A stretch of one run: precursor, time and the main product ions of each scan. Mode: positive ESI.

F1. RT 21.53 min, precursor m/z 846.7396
```text
71.086   0.03
75.045   0.05
85.102   0.03
184.074   1.00
185.077   0.02
313.274   0.14
369.336   0.02
397.368   0.08
425.399   0.68
649.650   0.61
661.613   0.08
```

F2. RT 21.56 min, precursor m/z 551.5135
```text
57.008   0.03
73.948   0.04
92.012   0.04
108.053   0.04
149.060   0.07
150.064   0.08
208.141   0.04
239.237   0.06
240.098   0.05
276.821   0.05
439.206   0.09
467.960   0.04
495.266   1.00
541.333   0.05
```

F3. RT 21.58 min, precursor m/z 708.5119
```text
72.041   0.08
184.074   0.07
293.982   0.02
454.859   0.02
495.268   0.03
549.394   0.02
551.327   0.23
607.392   0.77
663.454   1.00
```

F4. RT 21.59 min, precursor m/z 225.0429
```text
67.942   0.03
75.993   0.03
89.980   0.03
94.011   0.02
101.130   0.03
225.043   1.00
```

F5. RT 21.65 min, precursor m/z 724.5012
```text
76.023   0.05
120.966   0.07
147.921   0.03
184.073   0.09
339.286   0.03
427.182   0.04
427.404   0.05
604.537   0.46
623.381   0.05
626.521   1.00
679.444   0.06
689.635   0.13
724.495   0.33
```

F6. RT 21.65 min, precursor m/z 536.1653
```text
149.045   0.07
167.056   0.14
221.085   0.02
223.064   0.04
239.094   0.07
281.051   0.17
297.084   0.04
299.062   1.00
359.029   0.09
415.037   0.31
415.089   0.01
433.047   0.01
503.107   0.23
519.141   0.04
```

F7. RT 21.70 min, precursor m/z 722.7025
```text
59.061   0.09
60.082   0.07
88.873   0.04
160.875   0.05
184.074   1.00
272.022   0.04
337.274   0.15
377.219   0.05
378.105   0.05
409.367   0.07
422.153   0.05
425.399   0.27
437.454   0.04
605.540   0.06
607.555   0.31
687.625   0.10
```

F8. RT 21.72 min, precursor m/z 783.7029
```text
58.996   0.02
72.082   0.01
76.022   0.59
86.097   0.01
90.086   0.01
90.092   0.08
122.027   0.44
138.045   0.01
184.073   1.00
185.077   0.12
360.259   0.03
426.378   0.02
454.407   0.10
472.382   0.16
482.403   0.21
500.414   0.44
600.505   0.02
603.590   0.02
753.162   0.02
```

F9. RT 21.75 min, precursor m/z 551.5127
```text
83.117   0.03
94.962   0.03
107.050   0.03
108.927   0.03
137.133   0.04
149.060   0.04
150.063   0.07
167.070   0.04
168.074   0.05
193.781   0.03
239.096   0.08
422.359   0.05
439.204   0.14
445.114   0.04
487.718   0.05
495.266   1.00
```

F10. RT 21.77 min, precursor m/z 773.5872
```text
55.026   0.03
80.949   0.21
135.033   0.03
184.074   0.66
239.096   0.07
282.280   0.22
283.283   0.21
308.295   1.00
309.298   0.77
336.326   0.17
337.330   0.16
339.290   0.09
340.292   0.11
367.320   0.60
368.325   0.70
393.336   0.15
394.339   0.16
518.180   0.04
623.296   0.04
632.572   0.08
715.623   0.04
723.388   0.07
```

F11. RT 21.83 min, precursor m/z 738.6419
```text
58.996   0.05
71.998   0.23
74.097   0.06
76.022   0.97
76.077   0.05
90.882   0.03
122.027   1.00
184.074   0.28
218.076   0.04
235.086   0.06
344.376   0.05
360.255   0.05
439.380   0.06
454.407   0.07
465.394   0.05
500.415   0.35
521.455   0.10
570.490   0.05
618.801   0.05
723.397   0.07
```

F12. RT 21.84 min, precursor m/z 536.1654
```text
149.045   0.09
167.056   0.13
221.085   0.03
223.064   0.05
239.095   0.09
281.051   0.13
297.084   0.03
299.062   1.00
344.976   0.02
359.029   0.13
415.038   0.33
433.048   0.01
503.108   0.23
519.139   0.04
536.160   0.01
```

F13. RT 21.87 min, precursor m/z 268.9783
```text
53.023   0.04
87.933   0.04
153.905   0.05
188.167   0.05
268.978   1.00
```

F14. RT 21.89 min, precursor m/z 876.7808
```text
184.074   0.38
185.077   0.08
186.078   0.03
264.269   1.00
284.295   0.03
308.296   0.02
431.087   0.01
530.530   0.42
592.509   0.01
691.653   0.03
858.774   0.14
```

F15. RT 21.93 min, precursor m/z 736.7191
```text
74.097   0.19
83.012   0.01
126.162   0.01
184.074   1.00
185.077   0.25
186.077   0.09
423.382   0.05
673.649   0.02
```

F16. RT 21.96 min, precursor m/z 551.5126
```text
55.947   0.03
85.101   0.03
102.915   0.03
107.050   0.03
137.149   0.03
149.060   0.07
150.064   0.08
151.066   0.05
212.763   0.03
222.222   0.03
239.095   0.05
422.360   0.06
439.206   0.16
495.266   1.00
```

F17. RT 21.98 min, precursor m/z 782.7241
```text
58.066   0.19
74.061   0.02
74.097   0.01
76.076   0.65
146.982   0.03
184.074   1.00
264.268   0.02
335.375   0.01
391.321   0.02
412.487   0.01
599.498   0.02
602.584   0.05
723.502   0.02
```

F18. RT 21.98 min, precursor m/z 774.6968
```text
60.013   0.01
71.073   0.12
71.077   0.03
74.061   0.01
81.071   0.02
121.102   0.02
135.117   0.02
171.118   0.02
184.073   1.00
189.165   0.06
203.180   0.10
257.838   0.01
259.243   0.02
269.226   0.10
282.280   0.02
287.237   0.16
310.311   0.02
339.287   0.02
355.072   0.02
361.274   0.16
367.319   0.03
369.352   0.06
370.356   0.08
371.359   0.02
385.274   0.06
390.276   0.02
436.035   0.02
453.430   0.66
633.585   0.13
656.264   0.02
659.594   0.02
723.439   0.02
739.655   0.07
```

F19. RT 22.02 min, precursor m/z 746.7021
```text
72.058   0.01
72.062   0.06
75.045   0.01
133.086   0.01
135.117   0.02
161.133   0.02
184.073   0.96
233.226   0.02
243.211   0.02
257.226   0.01
282.279   0.06
310.310   0.02
339.290   0.02
367.321   0.06
369.352   1.00
541.686   0.01
603.532   0.12
605.550   0.25
631.566   0.08
651.773   0.01
723.570   0.01
```

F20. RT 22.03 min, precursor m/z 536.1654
```text
91.058   0.01
149.045   0.09
167.055   0.15
221.085   0.03
223.065   0.06
239.095   0.08
281.051   0.13
297.084   0.03
299.062   1.00
341.019   0.01
344.977   0.01
359.028   0.11
415.037   0.33
503.108   0.23
519.138   0.04
```

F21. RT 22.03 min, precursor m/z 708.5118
```text
83.086   0.02
88.001   0.01
90.047   0.01
97.102   0.01
111.117   0.02
184.074   0.07
286.707   0.01
339.289   0.16
340.291   0.02
365.362   0.02
367.322   0.02
393.337   0.03
421.369   0.02
423.383   0.10
425.396   0.02
426.402   0.03
495.266   0.03
533.361   0.02
551.329   0.22
607.391   0.90
607.490   0.03
617.576   0.02
663.454   1.00
673.650   0.13
```

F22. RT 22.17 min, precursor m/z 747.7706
```text
85.077   0.12
184.073   0.90
185.077   0.15
212.239   0.04
226.253   0.52
254.285   0.11
324.327   0.04
463.500   0.15
464.482   0.06
481.512   0.27
491.531   0.24
492.513   0.11
509.539   0.38
604.533   0.06
606.552   0.17
632.571   0.05
723.450   0.06
747.770   1.00
```

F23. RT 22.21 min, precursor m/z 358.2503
```text
53.919   0.05
70.927   1.00
95.082   0.06
278.112   0.07
```

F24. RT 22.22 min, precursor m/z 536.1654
```text
149.045   0.07
167.056   0.13
221.085   0.01
223.064   0.04
239.095   0.07
281.051   0.16
297.084   0.02
299.062   1.00
341.016   0.01
359.030   0.10
409.251   0.01
415.037   0.31
503.108   0.25
519.138   0.04
```

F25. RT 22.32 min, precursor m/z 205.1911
```text
57.071   0.09
66.982   0.06
87.045   1.00
93.985   0.05
101.123   0.05
149.024   0.51
205.192   0.23
```

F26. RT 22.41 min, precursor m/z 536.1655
```text
91.058   0.01
149.045   0.07
167.056   0.16
221.085   0.02
223.065   0.04
239.094   0.06
281.051   0.12
297.084   0.02
299.062   1.00
344.977   0.01
359.028   0.12
415.037   0.30
503.108   0.22
519.140   0.04
```

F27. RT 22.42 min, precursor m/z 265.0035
```text
71.996   0.26
201.823   0.05
241.988   0.19
244.979   0.05
256.003   0.51
265.004   1.00
```

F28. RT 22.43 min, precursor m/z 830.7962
```text
79.037   0.01
136.130   0.01
149.134   0.01
184.074   0.89
250.190   0.02
262.253   0.60
264.269   1.00
308.296   0.03
310.313   0.05
313.275   0.06
338.343   0.12
339.290   0.16
340.292   0.02
364.357   0.03
366.373   0.26
367.322   0.22
369.335   0.02
392.385   0.05
394.404   0.15
395.354   0.06
419.671   0.01
420.419   0.02
423.384   0.05
522.856   0.01
528.514   0.25
530.530   0.47
548.540   0.02
650.636   0.02
689.644   0.02
713.490   0.02
723.552   0.01
812.787   0.29
```

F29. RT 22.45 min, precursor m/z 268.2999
```text
50.167   0.04
50.224   0.04
50.687   0.04
59.216   0.05
70.746   0.05
71.259   0.27
71.263   0.19
96.719   0.06
169.134   0.05
249.095   0.05
268.300   1.00
```

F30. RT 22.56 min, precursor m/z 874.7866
```text
71.997   0.06
184.073   1.00
185.078   0.08
186.079   0.01
265.830   0.01
357.866   0.01
384.223   0.01
387.275   0.01
523.243   0.01
575.498   0.04
576.505   0.03
577.513   0.01
601.517   0.01
603.525   0.02
689.644   0.34
731.520   0.01
```

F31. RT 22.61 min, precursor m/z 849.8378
```text
114.101   0.04
156.137   0.03
184.073   0.06
264.269   0.89
282.279   0.04
355.070   0.16
429.092   0.05
502.494   0.07
509.417   0.04
520.509   1.00
526.241   0.04
530.532   0.06
548.539   0.53
549.481   0.05
552.492   0.04
575.494   0.08
576.502   0.12
577.505   0.05
578.507   0.04
651.571   0.04
723.660   0.04
```

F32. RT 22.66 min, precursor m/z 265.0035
```text
90.061   0.06
100.996   0.05
210.938   0.06
214.115   0.06
241.988   0.27
256.004   0.72
260.248   0.06
265.003   1.00
```

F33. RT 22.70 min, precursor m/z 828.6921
```text
184.074   1.00
197.881   0.05
264.269   0.19
630.616   0.36
648.623   0.18
723.435   0.08
```

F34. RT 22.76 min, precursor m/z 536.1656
```text
91.058   0.01
149.045   0.08
167.055   0.13
221.085   0.03
223.064   0.06
239.095   0.08
281.051   0.14
297.083   0.03
299.062   1.00
344.977   0.03
359.028   0.10
415.037   0.32
503.108   0.24
519.140   0.04
```

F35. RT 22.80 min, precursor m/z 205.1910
```text
57.071   0.13
67.031   0.06
70.990   0.14
70.993   0.76
70.997   0.12
87.045   1.00
149.024   0.63
205.192   0.29
```

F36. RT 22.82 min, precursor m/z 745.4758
```text
153.854   0.03
184.073   0.11
265.111   0.03
463.225   0.04
539.974   0.04
604.540   0.06
745.476   1.00
```

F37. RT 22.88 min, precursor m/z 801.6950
```text
184.073   0.40
545.454   0.12
551.513   0.03
573.489   0.05
723.411   0.04
801.694   1.00
```

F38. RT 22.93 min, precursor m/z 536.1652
```text
149.045   0.08
167.055   0.14
221.086   0.03
223.064   0.06
239.095   0.09
281.051   0.16
297.083   0.04
299.062   1.00
341.018   0.03
344.978   0.01
359.028   0.13
415.037   0.29
433.052   0.01
503.107   0.23
519.141   0.04
536.162   0.01
```

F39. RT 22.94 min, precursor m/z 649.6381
```text
60.045   0.03
81.071   0.05
83.086   0.04
225.126   0.04
252.268   0.24
253.272   0.15
264.268   1.00
265.272   0.72
282.279   0.14
384.382   0.04
385.389   0.07
534.081   0.04
615.430   0.04
619.622   0.14
631.622   0.70
649.630   0.31
```

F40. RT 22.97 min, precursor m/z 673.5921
```text
81.070   0.16
83.087   0.06
90.020   0.07
95.086   0.12
109.102   0.07
127.033   0.07
151.147   0.07
215.180   0.06
243.211   0.08
243.920   0.06
257.227   0.09
369.350   0.69
385.312   0.14
396.286   0.08
397.309   0.14
673.597   1.00
```

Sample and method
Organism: Mus musculus
Instrument: Q Exactive
Extract: chloroform lipid extract, 3x diluted
Material: whole brain
Genotype: wild type
Data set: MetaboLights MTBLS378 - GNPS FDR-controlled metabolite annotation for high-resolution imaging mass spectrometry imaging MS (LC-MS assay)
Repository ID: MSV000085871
